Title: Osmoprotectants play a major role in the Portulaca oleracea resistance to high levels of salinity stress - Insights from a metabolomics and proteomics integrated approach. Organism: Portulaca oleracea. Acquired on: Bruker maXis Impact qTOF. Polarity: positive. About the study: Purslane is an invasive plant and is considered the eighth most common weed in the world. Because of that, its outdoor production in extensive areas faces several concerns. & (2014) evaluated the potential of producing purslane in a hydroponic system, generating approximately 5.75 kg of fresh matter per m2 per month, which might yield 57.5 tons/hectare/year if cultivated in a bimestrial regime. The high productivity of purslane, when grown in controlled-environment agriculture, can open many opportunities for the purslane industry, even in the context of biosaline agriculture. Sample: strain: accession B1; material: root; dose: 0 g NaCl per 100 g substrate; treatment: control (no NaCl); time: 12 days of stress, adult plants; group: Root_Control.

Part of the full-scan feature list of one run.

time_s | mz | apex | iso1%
316 | 525.391 | 7.3e3 | -
316 | 539.406 | 2.7e3 | -
317 | 473.399 | 1.7e4 | 38
317 | 511.354 | 4.4e3 | 37
317 | 495.380 | 7.9e3 | 47
318 | 997.782 | 1.3e3 | 83
319 | 518.428 | 2.4e3 | -
320 | 759.219 | 1.7e3 | -
320 | 575.503 | 1.5e3 | -
321 | 631.469 | 1.2e4 | -
321 | 633.472 | 2.4e3 | 37
322 | 615.495 | 1.1e4 | 47
322 | 313.274 | 2.8e3 | 30
322 | 337.273 | 2.2e3 | -
322 | 610.540 | 9.6e3 | 39
322 | 632.472 | 5.3e3 | -
323 | 570.384 | 2.5e3 | -
325 | 569.381 | 5.8e3 | -
327 | 356.909 | 1.8e3 | -
328 | 471.796 | 1.9e3 | -
328 | 297.878 | 1.4e3 | -
329 | 700.645 | 2.1e3 | 64
330 | 437.374 | 1.5e3 | -
330 | 397.383 | 7.8e3 | 36
332 | 797.244 | 1.5e3 | 95
333 | 641.511 | 1.5e3 | 45
333 | 657.485 | 1.4e3 | -
335 | 722.626 | 1.9e3 | -
335 | 435.360 | 2.6e3 | -
336 | 451.334 | 2.5e3 | 44
337 | 413.378 | 1.2e4 | 35
338 | 587.357 | 1.5e3 | -
338 | 868.683 | 1.5e3 | 68
339 | 880.685 | 1.9e3 | -
340 | 284.957 | 2.5e3 | -
340 | 896.642 | 1.4e3 | -
341 | 441.409 | 1.5e3 | -
353 | 586.358 | 3.0e3 | -
355 | 836.607 | 1.4e3 | -
357 | 836.272 | 1.4e3 | -
358 | 585.355 | 7.5e3 | -
361 | 471.794 | 1.5e3 | -
364 | 601.473 | 1.5e3 | -
364 | 483.440 | 2.6e3 | -
367 | 413.377 | 1.7e3 | -
370 | 720.589 | 1.5e3 | 74
371 | 874.967 | 1.4e3 | -
372 | 790.631 | 3.2e3 | -
372 | 682.634 | 2.5e3 | -
372 | 704.615 | 2.4e3 | -
374 | 633.484 | 1.7e3 | -
374 | 791.635 | 1.7e3 | -
375 | 617.510 | 1.8e3 | -
379 | 894.699 | 2.7e3 | 78
379 | 872.718 | 2.3e3 | 53
382 | 300.896 | 1.4e3 | -
394 | 643.527 | 1.6e3 | -
397 | 546.459 | 2.7e3 | -
398 | 532.443 | 2.7e3 | -
398 | 567.437 | 3.4e3 | -
399 | 553.422 | 3.0e3 | 42
399 | 583.411 | 1.4e3 | -
399 | 531.440 | 7.0e3 | -
400 | 659.500 | 2.1e3 | -
400 | 539.385 | 1.9e3 | -
400 | 523.412 | 3.5e3 | -
400 | 568.441 | 2.0e3 | -
401 | 545.456 | 6.1e3 | -
402 | 501.430 | 6.7e3 | 50
402 | 524.415 | 1.9e3 | -
402 | 778.231 | 1.6e3 | -
408 | 707.635 | 1.4e3 | -
408 | 684.649 | 2.5e3 | -
408 | 722.604 | 1.8e3 | 49
409 | 706.631 | 2.6e3 | -
428 | 301.141 | 2.0e3 | -
435 | 471.794 | 3.0e3 | -
442 | 297.877 | 1.5e3 | -
446 | 304.896 | 1.7e3 | -
454 | 300.894 | 1.5e3 | -
456 | 690.636 | 1.4e3 | -
458 | 668.654 | 1.6e3 | -
458 | 706.609 | 1.3e3 | -
461 | 511.472 | 1.4e3 | -
462 | 681.490 | 1.4e3 | -
466 | 297.878 | 1.4e3 | -
466 | 647.458 | 1.6e3 | -
467 | 345.134 | 1.4e3 | -
474 | 379.013 | 4.0e3 | -
474 | 471.794 | 3.4e3 | -
474 | 350.982 | 3.1e3 | -
474 | 489.806 | 2.9e3 | -
474 | 453.783 | 1.9e3 | -
477 | 336.928 | 1.4e3 | -
492 | 304.896 | 1.6e3 | -
493 | 596.472 | 1.8e3 | -
494 | 573.487 | 6.0e3 | 49
496 | 595.469 | 3.4e3 | -
496 | 611.442 | 1.6e3 | -
497 | 530.464 | 1.9e3 | -
498 | 559.471 | 4.6e3 | 50
498 | 581.453 | 2.2e3 | -
499 | 597.427 | 1.4e3 | -
500 | 551.442 | 2.2e3 | -
500 | 567.418 | 1.8e3 | 60
501 | 529.461 | 4.0e3 | -
516 | 339.344 | 1.5e3 | -
516 | 471.795 | 1.4e3 | -
537 | 327.008 | 1.7e3 | -
540 | 489.806 | 2.4e3 | -
540 | 471.795 | 2.2e3 | -
543 | 663.454 | 1.6e3 | -
575 | 365.414 | 3.0e3 | 35
576 | 442.462 | 3.5e3 | 41
576 | 425.436 | 2.0e3 | -
577 | 447.416 | 3.9e3 | 48
583 | 451.487 | 2.4e3 | -
584 | 491.479 | 1.8e3 | -
590 | 877.630 | 1.6e3 | -
590 | 861.657 | 1.5e3 | -
603 | 624.503 | 1.8e3 | -
603 | 639.473 | 1.5e3 | -
603 | 623.500 | 2.7e3 | -
603 | 591.553 | 1.3e3 | -
605 | 601.518 | 5.1e3 | 48
609 | 587.502 | 2.5e3 | 55
610 | 590.550 | 2.4e3 | -
610 | 557.491 | 1.4e3 | -
611 | 611.479 | 2.0e3 | -
611 | 595.505 | 1.8e3 | 62
611 | 609.484 | 1.4e3 | -
618 | 851.614 | 1.8e3 | -
620 | 835.640 | 1.5e3 | -
620 | 836.643 | 1.3e3 | -
621 | 471.794 | 4.1e3 | -
621 | 379.013 | 2.9e3 | -
621 | 489.805 | 2.8e3 | -
621 | 453.783 | 2.6e3 | -
621 | 322.950 | 2.6e3 | -
621 | 513.842 | 2.0e3 | -
621 | 336.966 | 1.9e3 | -
621 | 350.982 | 1.9e3 | -
621 | 531.852 | 1.7e3 | -
621 | 345.133 | 1.6e3 | -
621 | 1521.966 | 1.5e3 | -
622 | 839.611 | 1.5e3 | -
622 | 620.559 | 1.4e3 | -
622 | 304.896 | 1.3e3 | -
622 | 751.535 | 1.4e3 | -
624 | 823.642 | 1.3e3 | -
625 | 482.405 | 1.3e3 | -
650 | 713.563 | 1.7e3 | 62
654 | 471.795 | 5.0e3 | -
654 | 489.805 | 3.5e3 | -
654 | 379.013 | 2.8e3 | -
654 | 453.784 | 2.0e3 | -
654 | 322.950 | 2.2e3 | -
656 | 471.795 | 3.6e3 | -
657 | 587.357 | 1.4e3 | -
659 | 837.657 | 3.3e3 | 82
660 | 853.630 | 2.7e3 | 78
660 | 832.702 | 2.0e3 | 69
675 | 471.795 | 1.4e3 | -
680 | 293.175 | 1.9e3 | -
687 | 523.862 | 1.3e3 | -
695 | 471.794 | 1.5e3 | -
705 | 409.382 | 1.7e3 | -
706 | 631.542 | 1.7e3 | -
707 | 475.448 | 2.6e3 | -
707 | 647.515 | 2.2e3 | -
707 | 471.496 | 1.7e3 | -
708 | 491.421 | 1.5e3 | 46
709 | 470.493 | 4.2e3 | -
709 | 453.466 | 1.9e3 | -
711 | 393.445 | 2.1e3 | -
723 | 300.895 | 1.4e3 | -
727 | 872.575 | 4.0e3 | -
729 | 873.577 | 1.6e3 | -
730 | 615.533 | 1.7e3 | -
731 | 864.706 | 1.5e3 | -
732 | 871.571 | 6.0e3 | -
780 | 393.296 | 1.4e3 | -
797 | 887.651 | 2.2e3 | 60
797 | 866.721 | 2.3e3 | 72
801 | 289.179 | 2.7e3 | -
803 | 383.367 | 1.5e3 | -
804 | 701.562 | 2.6e3 | 54
806 | 457.258 | 2.2e3 | -
808 | 685.589 | 1.4e3 | -
818 | 797.578 | 1.3e3 | -
820 | 913.665 | 2.5e3 | 58
821 | 892.737 | 3.1e3 | 55
822 | 659.572 | 3.4e3 | 63
823 | 410.386 | 1.7e3 | -
823 | 700.507 | 1.4e3 | -
823 | 675.547 | 5.3e3 | 55
824 | 409.382 | 3.3e3 | -
829 | 1221.987 | 3.1e3 | 30
829 | 471.794 | 6.3e3 | -
829 | 379.013 | 4.6e3 | -
